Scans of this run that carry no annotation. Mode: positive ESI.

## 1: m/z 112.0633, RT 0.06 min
mz,Relative intensity
70.9421,0.09
71.9406,0.07
72.9374,1.00
88.0043,0.04
88.9524,0.04
89.0020,0.06
90.9477,0.48
98.0073,0.05
108.9584,0.14

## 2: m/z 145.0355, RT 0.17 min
mz,Relative intensity
84.9598,0.19
97.0077,0.08
99.0440,0.08
100.1121,0.31
102.9704,0.05
118.9677,0.08
120.9811,0.03
121.9663,0.19
122.0194,1.00
123.0231,0.03
123.9646,0.06
124.0151,0.04

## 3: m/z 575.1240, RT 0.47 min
mz,Relative intensity
174.0389,0.04
175.0020,0.20
307.0432,1.00
308.0461,0.14
309.0423,0.07

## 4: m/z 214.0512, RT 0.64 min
mz,Relative intensity
62.0609,0.04
74.0062,0.09
74.0973,0.04
76.0223,0.03
84.0452,0.04
84.0817,0.04
88.0765,0.04
90.0550,0.07
97.0293,0.03
120.0127,0.05
125.0712,0.27
169.0609,1.00
170.0669,0.04
172.9550,0.08

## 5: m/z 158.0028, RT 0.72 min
mz,Relative intensity
55.9349,0.23
72.9374,0.06
78.9972,0.04
88.9685,0.06
90.9477,0.07
97.0077,0.35
106.9920,0.33
107.9505,0.04
113.9638,0.17
125.0028,1.00
125.9612,0.08
128.9509,0.27
131.9745,0.10
135.9456,0.15
146.9615,0.24
153.9560,0.12

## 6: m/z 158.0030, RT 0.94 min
mz,Relative intensity
55.9349,0.29
72.9374,0.09
78.9972,0.05
88.9684,0.07
90.9477,0.08
97.0077,0.35
106.9920,0.34
107.9505,0.06
108.9583,0.03
113.9639,0.23
125.0027,1.00
125.9613,0.10
128.9509,0.33
131.9745,0.14
135.9456,0.16
146.9615,0.28
153.9560,0.14

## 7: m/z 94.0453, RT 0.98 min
mz,Relative intensity
56.9653,0.14
57.0342,0.04
64.9556,0.04
67.0547,0.07
68.0502,0.04
71.0294,1.00
71.0737,0.03
72.0282,0.14
80.0346,0.35
81.0340,0.05
84.0150,0.12

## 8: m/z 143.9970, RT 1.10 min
mz,Relative intensity
84.9598,0.53
97.0076,0.06
99.0441,0.09
100.1121,0.06
102.9703,0.14
116.9722,0.04
120.0237,0.08
120.9810,0.09
121.9662,0.15
122.0194,1.00

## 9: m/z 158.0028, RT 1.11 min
mz,Relative intensity
55.9349,0.29
72.9374,0.08
78.9972,0.05
88.9684,0.07
90.9477,0.11
97.0076,0.37
106.9920,0.36
107.9505,0.06
108.9584,0.03
113.9638,0.24
125.0027,1.00
125.9612,0.10
128.9509,0.35
131.9745,0.14
132.0811,0.04
135.9456,0.18
146.9615,0.30
153.9559,0.14

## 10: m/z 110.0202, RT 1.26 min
mz,Relative intensity
70.9421,0.03
77.9988,0.04
79.0180,0.04
87.0041,1.00
88.0042,0.09
88.0232,0.04
96.0093,0.16
97.0096,0.08

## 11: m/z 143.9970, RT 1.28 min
mz,Relative intensity
84.9598,0.52
97.0077,0.07
99.0441,0.08
100.1120,0.05
102.9703,0.14
116.9720,0.05
120.0237,0.09
120.9809,0.09
121.9663,0.15
122.0194,1.00

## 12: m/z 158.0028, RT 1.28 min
mz,Relative intensity
55.9349,0.30
72.9374,0.08
78.9971,0.05
88.9685,0.08
90.9477,0.10
97.0076,0.39
106.9920,0.36
107.9505,0.06
108.9583,0.03
113.9638,0.23
125.0027,1.00
125.9611,0.09
128.9509,0.34
131.9745,0.14
135.9456,0.19
146.9615,0.31
153.9559,0.16

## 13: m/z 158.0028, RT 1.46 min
mz,Relative intensity
55.9349,0.31
72.9373,0.09
78.9971,0.05
88.9684,0.08
90.9476,0.10
97.0076,0.40
106.9920,0.35
107.9504,0.06
113.9638,0.22
114.9729,0.03
125.0026,1.00
125.9611,0.10
128.9508,0.39
131.9744,0.13
135.9455,0.19
146.9614,0.30
153.9559,0.15

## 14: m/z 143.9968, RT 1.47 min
mz,Relative intensity
84.9598,0.52
97.0076,0.07
99.0440,0.08
100.1120,0.06
102.0009,0.04
102.9703,0.14
116.9722,0.04
120.0238,0.08
120.9809,0.08
121.9663,0.21
122.0194,1.00

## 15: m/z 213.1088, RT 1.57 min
mz,Relative intensity
61.0353,0.02
84.9604,0.19
88.0759,0.26
102.9710,0.04
108.1329,0.03
158.9291,0.04
172.9545,0.06
176.9410,0.13
186.9246,0.04
204.9357,0.04
213.1098,1.00

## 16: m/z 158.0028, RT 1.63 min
mz,Relative intensity
55.9349,0.28
72.9373,0.07
78.9971,0.05
88.9683,0.07
90.9476,0.09
97.0076,0.35
106.9919,0.34
107.9505,0.05
108.9584,0.03
113.9637,0.18
125.0026,1.00
125.9611,0.10
128.9508,0.33
131.9744,0.12
135.9455,0.18
146.9614,0.28
153.9559,0.16

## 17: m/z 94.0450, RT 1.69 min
mz,Relative intensity
56.9652,0.09
64.9555,0.05
67.0545,0.08
71.0294,1.00
72.0281,0.18
80.0345,0.34
81.0339,0.06
84.0156,0.05

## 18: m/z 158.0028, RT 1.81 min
mz,Relative intensity
55.9349,0.27
72.9373,0.06
78.9971,0.05
88.9684,0.07
90.9476,0.08
97.0076,0.40
106.9920,0.33
107.9504,0.05
108.9583,0.04
113.9637,0.13
125.0026,1.00
125.9611,0.09
128.9509,0.30
131.9744,0.10
135.9455,0.16
146.9614,0.26
153.9559,0.13

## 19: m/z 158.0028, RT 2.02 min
mz,Relative intensity
55.9349,0.26
72.9373,0.05
78.9972,0.05
88.9684,0.06
90.9477,0.07
97.0076,0.35
106.9920,0.34
107.9505,0.04
113.9638,0.09
125.0027,1.00
125.9612,0.09
128.9509,0.30
131.9745,0.07
135.9456,0.16
146.9614,0.27
153.9560,0.14

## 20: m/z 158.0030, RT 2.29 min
mz,Relative intensity
55.9349,0.25
72.9374,0.06
78.9972,0.05
86.0964,0.04
88.9684,0.06
90.9477,0.08
97.0076,0.38
106.9920,0.32
107.9504,0.05
108.9585,0.03
113.9638,0.10
125.0027,1.00
125.9611,0.09
128.9509,0.29
131.9745,0.07
135.9456,0.15
146.9615,0.23
153.9560,0.13

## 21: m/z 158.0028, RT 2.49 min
mz,Relative intensity
55.9349,0.26
72.9374,0.05
78.9972,0.05
88.9684,0.07
90.9486,0.08
97.0076,0.39
106.9920,0.33
107.9504,0.04
113.9638,0.09
125.0027,1.00
125.9612,0.11
128.9509,0.29
131.9745,0.08
135.9456,0.14
146.9615,0.26
153.9559,0.13

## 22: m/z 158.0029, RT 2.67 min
mz,Relative intensity
55.9349,0.29
72.9374,0.07
78.9972,0.04
88.9685,0.07
90.9479,0.08
97.0077,0.44
106.9921,0.36
107.9505,0.06
108.9583,0.03
113.9638,0.10
125.0028,1.00
125.9613,0.11
128.9510,0.31
131.9744,0.07
135.9456,0.16
146.9616,0.28
153.9561,0.11

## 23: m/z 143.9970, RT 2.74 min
mz,Relative intensity
62.9294,0.06
84.9598,0.44
97.0076,0.07
99.0441,0.07
100.1122,0.08
102.9704,0.12
103.9556,0.04
120.0238,0.05
120.9811,0.07
121.9663,0.44
122.0194,1.00

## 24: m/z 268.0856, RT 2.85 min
mz,Relative intensity
137.0476,0.05
171.0351,0.05
189.0464,0.05
209.0518,0.06
227.0591,0.42
245.0695,1.00
246.0732,0.12
263.0798,0.57
264.0877,0.07

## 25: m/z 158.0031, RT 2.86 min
mz,Relative intensity
55.9349,0.25
72.9374,0.06
78.9973,0.05
88.9684,0.05
90.9477,0.08
97.0077,0.40
106.9921,0.33
107.9506,0.04
113.9638,0.08
125.0028,1.00
125.9612,0.08
128.9509,0.26
131.9746,0.06
135.9457,0.14
146.9615,0.24
153.9561,0.13

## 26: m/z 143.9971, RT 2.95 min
mz,Relative intensity
62.9294,0.07
79.0180,0.04
84.9598,0.52
97.0077,0.08
99.0441,0.07
100.1121,0.10
102.9703,0.15
103.9557,0.04
120.0238,0.05
120.9824,0.07
121.9663,0.51
122.0194,1.00

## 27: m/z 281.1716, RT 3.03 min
mz,Relative intensity
53.0261,0.02
55.0207,0.02
73.0655,0.04
84.9604,0.04
111.0813,0.02
123.0814,0.04
196.8902,0.02
281.1717,1.00

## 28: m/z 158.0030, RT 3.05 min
mz,Relative intensity
55.9349,0.29
72.9374,0.07
78.9972,0.05
88.9686,0.07
90.9477,0.07
97.0077,0.46
106.9920,0.35
107.9504,0.05
113.9639,0.08
125.0027,1.00
125.9627,0.09
128.9510,0.31
131.9743,0.09
135.9457,0.15
146.9614,0.27
153.9559,0.14

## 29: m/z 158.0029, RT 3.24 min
mz,Relative intensity
55.9349,0.29
72.9374,0.06
78.9971,0.05
88.9686,0.07
90.9478,0.09
97.0077,0.44
106.9920,0.32
107.9505,0.06
108.9595,0.04
113.9639,0.10
114.9728,0.04
125.0028,1.00
125.9614,0.10
128.9510,0.30
131.9744,0.09
135.9456,0.18
146.9615,0.26
149.9869,0.04
153.9561,0.14

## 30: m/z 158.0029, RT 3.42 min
mz,Relative intensity
55.9349,0.27
72.9373,0.07
78.9972,0.05
88.9694,0.07
90.9477,0.08
97.0077,0.40
106.9920,0.33
107.9503,0.05
113.9639,0.08
117.9612,0.04
125.0027,1.00
125.9612,0.09
128.9510,0.35
131.9744,0.09
135.9473,0.17
146.9615,0.28
149.9870,0.04
153.9561,0.15

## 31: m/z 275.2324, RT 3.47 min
mz,Relative intensity
67.0550,0.03
73.0116,0.03
79.0550,0.04
81.0704,0.06
82.9813,0.03
107.0859,0.04
119.0871,0.04
133.0510,0.08
137.0473,0.08
147.1193,0.03
149.1344,0.05
157.0496,0.71
166.1601,0.05
212.1650,1.00
213.1715,0.14
230.1778,0.04

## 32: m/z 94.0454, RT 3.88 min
mz,Relative intensity
67.0552,0.05
71.0294,1.00
72.0282,0.19
80.0346,0.27
81.0340,0.06

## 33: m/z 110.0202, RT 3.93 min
mz,Relative intensity
56.9653,0.04
77.9989,0.05
87.0041,1.00
88.0042,0.19
88.0231,0.04
96.0093,0.15
97.0096,0.14

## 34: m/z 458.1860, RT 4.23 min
mz,Relative intensity
335.1894,0.37
336.1978,0.04
353.2002,1.00
354.2043,0.24
371.2100,0.31
372.2208,0.04
435.1810,0.32
436.1816,0.05
453.1932,0.03

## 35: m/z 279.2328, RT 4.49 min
mz,Relative intensity
55.0550,0.06
57.0708,0.30
64.9034,0.05
67.0547,0.58
69.0706,0.20
71.0861,0.08
79.0548,0.16
80.9484,0.06
81.0701,1.00
83.0862,0.12
84.0814,0.05
85.1021,0.29
90.9775,0.05
91.0551,0.26
93.0710,0.22
95.0855,0.76
96.0901,0.06
97.1021,0.08
105.0708,0.10
107.0865,0.13
109.1026,0.44
113.0969,0.12
117.0713,0.12
121.1028,0.28
123.1185,0.28
133.1026,0.20
135.1183,0.10
137.1342,0.07
149.0237,0.56
159.1187,0.05
204.0162,0.06
233.1562,0.13
234.1378,0.09
261.2236,0.08
279.2355,0.51

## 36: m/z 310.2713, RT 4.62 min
mz,Relative intensity
57.0704,0.10
81.0706,0.02
95.0861,0.02
153.0559,0.02
181.0514,0.02
209.1175,0.55
210.1241,0.06
237.0904,0.02
237.1121,0.48
238.1192,0.06
255.1257,0.07
293.1786,0.02
310.2710,1.00

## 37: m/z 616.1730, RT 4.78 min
mz,Relative intensity
56.9942,0.04
104.0061,0.06
299.8942,0.06
449.8905,0.06
557.1622,0.39
558.1714,0.08
616.1768,1.00

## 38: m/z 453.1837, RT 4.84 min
mz,Relative intensity
54.9243,0.02
82.8832,0.02
95.0862,0.03
140.0701,0.14
313.2762,0.03
373.9863,0.03
389.1264,0.02
453.1893,1.00

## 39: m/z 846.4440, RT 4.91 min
mz,Relative intensity
69.0338,0.03
107.0856,0.04
119.0857,1.00
120.0890,0.10
129.0548,0.03
135.0807,0.30
281.1379,0.05
415.2119,0.13
416.2153,0.04

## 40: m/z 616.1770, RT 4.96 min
mz,Relative intensity
498.1502,0.10
499.1535,0.04
557.1635,0.45
558.1666,0.20
559.1682,0.03
616.1769,1.00

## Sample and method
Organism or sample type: Mus musculus
MS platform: Q-Exactive
Preparation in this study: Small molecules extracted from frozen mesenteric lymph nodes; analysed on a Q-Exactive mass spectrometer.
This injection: medium: high-fat diet; material: mesenteric lymph node; genotype: LDLR knockout; time: 4 weeks; latitude and longitude as deposited: 32.84 N, 117.26 W; treatment: IHH exposure in chamber
Data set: Mouse Mesenteric Lymph Node Metabolites
